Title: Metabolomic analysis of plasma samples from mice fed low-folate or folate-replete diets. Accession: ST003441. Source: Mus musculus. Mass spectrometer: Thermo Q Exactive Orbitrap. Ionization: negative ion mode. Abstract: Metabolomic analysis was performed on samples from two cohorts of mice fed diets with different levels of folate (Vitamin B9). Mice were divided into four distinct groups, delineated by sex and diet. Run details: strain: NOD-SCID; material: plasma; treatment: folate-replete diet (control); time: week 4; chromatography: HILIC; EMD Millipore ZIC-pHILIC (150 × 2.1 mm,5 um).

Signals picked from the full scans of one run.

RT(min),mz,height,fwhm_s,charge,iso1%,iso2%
10.00,174.041,9.4e6,11,1,7,1
10.00,159.030,1.3e6,5,-,-,-
10.00,196.071,6.8e5,14,1,8,-
10.00,130.051,5.8e5,11,-,-,-
10.02,300.050,7.2e5,11,1,9,-
10.06,160.062,2.0e6,11,1,7,-
10.10,137.041,1.1e7,11,-,-,-
10.10,132.031,5.6e6,9,1,4,1
10.10,159.030,3.5e6,9,1,7,1
10.10,115.040,5.3e5,13,1,7,-
10.14,171.007,4.0e6,6,1,4,-
10.20,173.010,8.5e5,9,1,8,-
10.20,229.012,7.5e5,11,1,5,-
10.22,224.024,1.7e6,9,1,6,5
10.27,232.925,6.5e5,26,-,-,-
10.29,154.948,1.4e6,15,-,-,-
10.31,274.105,2.8e6,11,1,11,1
10.31,172.958,2.6e6,27,-,-,-
10.31,89.025,2.4e6,27,-,-,-
10.35,112.041,5.3e5,14,1,6,-
10.39,94.981,4.4e6,6,-,-,-
10.39,175.025,8.2e5,11,1,8,-
10.43,117.020,6.3e6,9,1,5,1
10.43,147.030,4.2e6,13,1,6,-
10.45,154.948,1.3e6,12,-,-,-
10.49,123.902,8.8e5,9,-,-,-
10.49,132.868,7.8e5,15,-,-,-
10.51,94.981,4.8e6,9,-,-,-
10.51,145.015,5.9e5,7,-,-,-
10.51,76.970,5.7e5,123,-,-,-
10.57,191.020,2.3e6,17,1,7,2
10.57,129.020,2.2e6,19,-,-,-
10.57,87.009,1.1e6,22,1,4,-
10.61,260.126,6.5e5,11,1,10,-
10.63,123.902,9.2e5,5,-,-,-
10.63,239.017,6.0e5,15,-,-,-
10.67,94.981,4.5e6,6,-,-,-
10.69,101.025,6.2e6,11,1,4,1
10.71,145.015,1.3e7,11,1,5,1
10.71,150.031,5.1e5,11,-,-,-
10.75,96.970,2.4e6,4,-,-,-
10.75,274.141,6.6e5,9,1,13,-
10.77,91.022,6.9e5,21,-,-,-
10.79,229.012,7.2e5,14,1,9,-
10.87,78.959,3.1e6,6,-,-,-
10.87,123.902,1.1e6,15,-,-,-
10.88,96.970,1.8e7,15,1,0,1
10.88,194.947,8.2e6,14,-,-,-
10.88,176.936,7.1e6,13,-,-,-
10.88,334.881,1.9e6,18,1,7,-
10.88,414.847,1.8e6,12,1,7,3
10.88,512.824,1.5e6,11,1,7,4
10.88,314.906,1.1e6,23,-,-,-
10.88,158.926,7.1e5,13,-,-,-
10.88,259.023,6.9e5,20,1,9,-
10.90,292.924,1.6e6,14,-,-,-
10.90,412.883,6.2e5,16,-,-,-
10.94,123.902,9.6e5,9,-,-,-
10.94,179.057,7.4e5,12,1,7,-
10.98,216.929,8.0e5,42,-,-,-
11.02,133.015,3.3e7,7,1,4,1
11.02,134.018,1.6e6,7,1,2,-
11.04,115.004,3.0e6,8,1,5,-
11.06,89.025,2.3e6,83,-,-,-
11.08,123.902,9.0e5,9,-,-,-
11.16,78.959,1.3e6,25,-,-,-
11.18,254.914,1.5e6,39,-,-,-
11.20,236.903,1.1e6,37,-,-,-
11.20,314.881,6.6e5,19,1,10,-
11.22,91.022,6.5e5,7,-,-,-
11.27,135.030,3.4e6,5,-,-,-
11.27,174.947,1.4e6,44,-,-,-
11.29,123.902,8.7e5,7,-,-,-
11.35,207.015,9.2e5,13,1,7,-
11.35,91.022,6.8e5,9,-,-,-
11.37,135.030,5.5e6,11,1,4,1
11.39,94.981,3.8e6,8,-,-,-
11.47,234.914,9.1e5,44,-,-,-
11.47,252.925,6.5e5,43,-,-,-
11.49,123.902,8.3e5,11,-,-,-
11.49,91.022,6.8e5,15,-,-,-
11.51,259.023,1.6e6,11,1,8,-
11.55,123.902,7.9e5,9,-,-,-
11.55,428.086,6.5e5,12,-,-,-
11.57,425.082,3.5e6,12,1,15,8
11.57,886.560,6.7e5,64,-,-,-
11.61,184.986,5.8e5,19,1,4,-
11.65,368.060,8.4e5,11,1,14,8
11.69,885.557,1.2e6,64,-,-,-
11.69,274.141,8.0e5,11,1,13,-
11.75,172.958,7.8e5,28,-,-,-
11.79,91.022,6.3e5,11,-,-,-
11.81,149.010,2.6e6,11,1,4,1
11.83,94.981,3.6e6,6,-,-,-
11.96,230.997,5.6e6,14,1,9,4
11.96,166.055,1.1e6,66,-,-,-
12.00,199.970,4.1e6,14,1,3,9
12.00,203.977,9.0e5,14,-,-,-
12.06,611.149,1.3e6,11,1,25,10
12.06,617.156,6.7e5,11,1,21,10
12.16,172.958,9.3e5,29,-,-,-
12.18,88.988,8.7e5,8,-,-,-
12.22,96.960,1.8e6,4,-,-,-
12.24,351.058,2.4e6,6,1,12,3
12.24,123.902,7.1e5,36,-,-,-
12.28,252.915,1.0e6,8,-,-,-
12.28,118.942,6.1e5,18,-,-,-
12.32,174.938,1.7e6,11,-,-,-
12.32,336.860,8.0e5,13,-,-,-
12.36,96.960,3.9e7,9,1,0,5
12.36,194.928,2.5e7,9,1,0,9
12.36,216.910,3.6e6,12,-,-,-
12.36,236.884,5.1e5,7,-,-,-
12.38,123.902,9.1e5,20,-,-,-
12.38,85.030,6.1e5,5,1,6,-
12.44,129.020,2.4e6,12,1,5,-
12.46,173.010,4.0e6,8,1,7,1
12.46,294.994,2.9e6,13,1,5,3
12.46,89.025,1.7e6,5,-,-,-
12.48,85.030,8.1e5,7,-,-,-
12.48,293.998,6.8e5,14,-,-,-
12.48,212.990,5.1e5,12,1,14,16
12.50,191.020,8.7e7,14,1,7,1
12.50,111.009,7.3e6,9,1,6,1
12.50,372.972,2.4e6,7,1,12,6
12.50,371.975,5.4e5,7,-,-,-
12.52,254.982,3.3e6,15,1,6,5
12.52,89.025,1.6e6,5,-,-,-
12.52,87.009,7.7e5,14,-,-,-
12.56,96.960,1.0e6,8,-,-,-
12.56,96.970,6.1e5,15,-,-,-
12.59,89.025,1.7e6,49,-,-,-
12.59,175.025,6.0e5,9,-,-,-
12.65,96.970,6.0e5,5,-,-,-
12.65,131.083,5.6e5,18,1,7,-
12.73,96.970,5.6e5,13,-,-,-
12.75,94.981,3.7e6,15,-,-,-
12.77,123.902,6.8e5,6,-,-,-
12.79,166.055,1.2e6,61,-,-,-
12.89,123.902,5.5e5,18,-,-,-
12.93,91.022,7.3e5,52,-,-,-
12.95,154.948,7.0e5,20,-,-,-
12.99,172.958,1.5e6,40,-,-,-
13.09,94.981,3.5e6,7,-,-,-
13.42,91.022,7.2e5,51,-,-,-
13.58,94.981,3.0e6,6,-,-,-
13.60,145.099,3.4e6,22,1,0,-
13.76,89.025,1.3e6,12,-,-,-
13.76,166.055,1.0e6,10,-,-,-
13.80,94.981,3.2e6,6,-,-,-
13.90,94.981,3.2e6,22,-,-,-
13.92,89.025,1.3e6,7,-,-,-
14.00,94.981,3.2e6,6,-,-,-
14.04,131.083,2.4e6,7,-,-,-
14.08,195.087,7.8e5,28,1,7,-
14.10,173.105,9.1e6,20,-,-,-
14.10,369.199,8.5e5,17,-,-,-
14.12,131.083,3.0e6,13,1,5,-
14.16,183.113,1.5e6,19,-,-,-
14.16,174.108,6.5e5,20,-,-,-
14.18,94.981,3.3e6,8,-,-,-
14.22,91.022,6.4e5,10,-,-,-
14.26,94.981,3.1e6,5,-,-,-
14.35,91.022,6.4e5,11,-,-,-
14.37,166.055,1.0e6,23,-,-,-
14.55,94.981,3.1e6,7,-,-,-
14.55,89.025,1.2e6,15,-,-,-
14.59,166.055,1.1e6,13,-,-,-
14.59,91.022,6.4e5,17,-,-,-
14.73,89.025,1.2e6,7,-,-,-
14.79,94.981,3.2e6,17,-,-,-
14.85,166.055,1.2e6,15,-,-,-
14.89,91.022,5.9e5,16,-,-,-
15.00,166.055,1.1e6,6,-,-,-
15.06,89.025,1.1e6,12,-,-,-
15.18,166.055,1.2e6,5,-,-,-
15.20,89.025,1.1e6,5,-,-,-
15.20,91.022,6.6e5,51,-,-,-
15.26,94.981,3.1e6,7,-,-,-
15.28,112.938,5.4e5,10,-,-,-
15.38,94.981,3.2e6,23,-,-,-
15.40,89.025,1.1e6,24,-,-,-
15.79,238.892,8.0e5,17,-,-,-
15.81,172.958,2.0e6,77,-,-,-
15.95,94.981,3.3e6,23,-,-,-
15.99,166.055,1.2e6,7,-,-,-
16.24,166.055,1.2e6,11,-,-,-
16.30,94.981,3.3e6,21,-,-,-
16.30,91.022,5.9e5,11,-,-,-
16.42,166.055,1.2e6,6,-,-,-
16.50,91.022,6.1e5,13,-,-,-
16.54,166.055,1.2e6,10,-,-,-
16.58,94.981,3.1e6,7,-,-,-
16.64,166.055,1.3e6,6,-,-,-
16.72,91.022,5.6e5,9,-,-,-
16.91,172.958,2.5e6,68,-,-,-
16.91,232.925,6.6e5,142,-,-,-
16.99,166.055,1.2e6,15,-,-,-
16.99,91.022,5.9e5,13,-,-,-
17.07,172.958,2.5e6,35,-,-,-
17.07,154.948,1.2e6,162,-,-,-
17.13,91.022,5.6e5,12,-,-,-
17.17,166.055,1.2e6,15,-,-,-
17.19,94.981,3.3e6,22,-,-,-
17.31,94.981,3.2e6,9,-,-,-
17.33,91.022,6.0e5,7,-,-,-
17.57,166.055,1.2e6,5,-,-,-
17.57,91.022,6.5e5,22,-,-,-
17.63,166.055,1.1e6,11,-,-,-
17.66,162.961,1.4e6,8,-,-,-
17.66,140.979,5.1e5,7,-,-,-
17.74,89.025,1.1e6,109,-,-,-
17.75,166.958,1.5e6,5,-,-,-
17.89,295.406,5.8e5,14,-,-,-
17.89,162.968,5.4e5,22,-,-,-
17.91,312.915,1.0e7,20,1,4,2
17.91,145.984,1.3e6,21,-,-,-
17.91,204.971,1.2e6,17,-,-,-
17.91,270.943,8.9e5,17,-,-,-
17.91,416.900,5.8e5,14,-,-,-
17.91,277.925,5.4e5,15,-,-,-
17.91,228.944,5.3e5,15,-,-,-
17.93,294.904,4.3e7,18,1,4,-
17.93,188.940,3.9e7,21,1,2,1
17.93,347.887,1.5e7,15,1,6,-
17.93,206.950,1.3e7,23,1,2,-
17.93,140.978,1.2e7,25,1,1,1
17.93,166.958,5.7e6,14,1,3,-
17.93,632.796,1.8e6,15,1,12,-
17.93,665.781,1.8e6,15,1,15,-
17.93,559.816,1.6e6,15,-,-,-
17.93,579.812,1.5e6,14,-,-,-
17.93,348.388,1.4e6,16,2,64,-
17.93,526.829,7.3e5,13,-,-,-
17.93,864.724,6.0e5,15,-,-,-
17.95,228.932,8.4e7,21,1,2,1
17.95,162.960,8.0e7,22,1,1,1
17.95,400.869,4.8e7,17,1,5,2
17.95,334.897,4.8e7,18,-,-,-
17.95,122.968,3.7e7,24,-,-,-
17.95,440.861,2.0e7,17,1,5,3
17.95,268.925,1.7e7,18,-,-,-
17.95,367.883,1.2e7,15,1,6,-
17.95,100.986,9.7e6,28,1,2,-
17.95,546.825,6.8e6,15,1,6,3
17.95,930.695,3.1e6,15,1,11,8
17.95,96.988,2.3e6,15,-,-,-
17.95,272.922,1.5e6,20,-,-,-
17.95,652.792,1.3e6,14,-,-,-
17.95,791.745,1.2e6,15,-,-,-
17.95,401.371,1.1e6,15,-,-,-
17.95,144.976,1.1e6,24,-,-,-
17.95,336.901,9.6e5,18,-,-,-
17.95,877.714,8.7e5,10,-,-,-
17.95,82.975,7.7e5,20,-,-,-
17.95,376.908,6.0e5,16,-,-,-
17.97,506.833,1.2e7,17,1,7,3
17.97,612.800,1.0e7,15,1,8,4
17.97,824.730,7.3e6,15,1,9,5
17.97,718.765,3.7e6,15,1,10,4
17.97,771.749,1.5e6,13,1,18,-
17.97,314.901,1.4e6,17,-,-,-
17.97,453.851,1.2e6,15,-,-,-
17.97,246.943,1.2e6,20,-,-,-
17.97,368.385,1.0e6,15,2,71,-
17.97,844.728,7.9e5,17,-,-,-
17.97,484.851,7.4e5,15,-,-,-
17.97,758.760,5.5e5,14,-,-,-
17.97,480.854,5.1e5,15,-,-,-
17.97,719.266,5.1e5,7,2,71,-
17.99,738.761,1.6e6,13,1,11,-
17.99,202.953,1.6e6,20,-,-,-
17.99,685.779,1.6e6,15,-,-,-
17.99,310.936,5.9e5,16,-,-,-
18.00,184.968,4.9e6,24,-,-,-
18.00,335.900,1.8e6,18,-,-,-
18.00,80.012,1.3e6,27,-,-,-
18.00,296.908,7.8e5,18,-,-,-
18.00,908.713,6.6e5,15,-,-,-
18.04,96.988,2.1e6,10,-,-,-
18.24,318.923,7.3e5,12,-,-,-
18.24,384.895,5.8e5,12,-,-,-
18.26,212.959,1.5e6,12,1,3,-
18.28,146.987,1.6e6,9,1,1,-
18.28,89.025,8.0e5,46,-,-,-
18.28,278.930,5.2e5,13,-,-,-
18.30,310.878,1.2e6,14,1,5,-
18.30,350.871,7.8e5,12,1,5,7
18.30,416.843,6.2e5,12,1,6,7
18.32,244.906,2.0e6,17,1,3,2
18.34,204.914,3.5e6,16,1,3,7
18.34,178.934,1.1e6,17,-,-,-
18.34,91.022,7.7e5,42,-,-,-
18.38,94.981,3.2e6,64,-,-,-
18.40,138.942,2.4e6,18,1,1,8
18.40,326.852,8.4e5,17,1,4,18
18.40,182.932,7.3e5,18,-,-,-
18.42,160.950,1.6e6,7,1,3,-
18.42,260.880,1.6e6,16,1,3,15
18.42,166.055,8.4e5,7,-,-,-
18.42,156.952,7.8e5,19,-,-,-
18.44,220.888,3.7e6,16,1,2,14
18.44,342.826,6.7e5,16,1,4,22
18.46,72.970,2.1e6,10,-,-,-
18.46,276.854,9.9e5,14,1,3,21
18.46,139.976,7.0e5,17,-,-,-
18.48,116.960,6.4e6,13,-,-,-
18.48,236.862,2.1e6,13,1,3,21
18.48,160.950,1.7e6,12,1,3,8
18.48,95.986,1.4e6,18,-,-,-
18.48,154.916,9.2e5,13,-,-,-
18.48,198.906,7.7e5,14,-,-,-
18.52,72.970,2.2e6,11,-,-,-
18.56,94.981,3.1e6,7,-,-,-
18.60,166.055,9.3e5,11,-,-,-
18.62,94.981,3.2e6,15,-,-,-
18.84,166.055,1.1e6,15,-,-,-
18.84,172.958,8.2e5,13,-,-,-
18.86,94.981,3.0e6,7,-,-,-
18.94,91.022,6.7e5,58,-,-,-
19.08,94.981,3.0e6,7,-,-,-
19.47,94.981,3.1e6,11,-,-,-
19.47,91.022,5.8e5,10,-,-,-
19.55,166.055,1.1e6,17,-,-,-
19.83,91.022,6.7e5,18,-,-,-
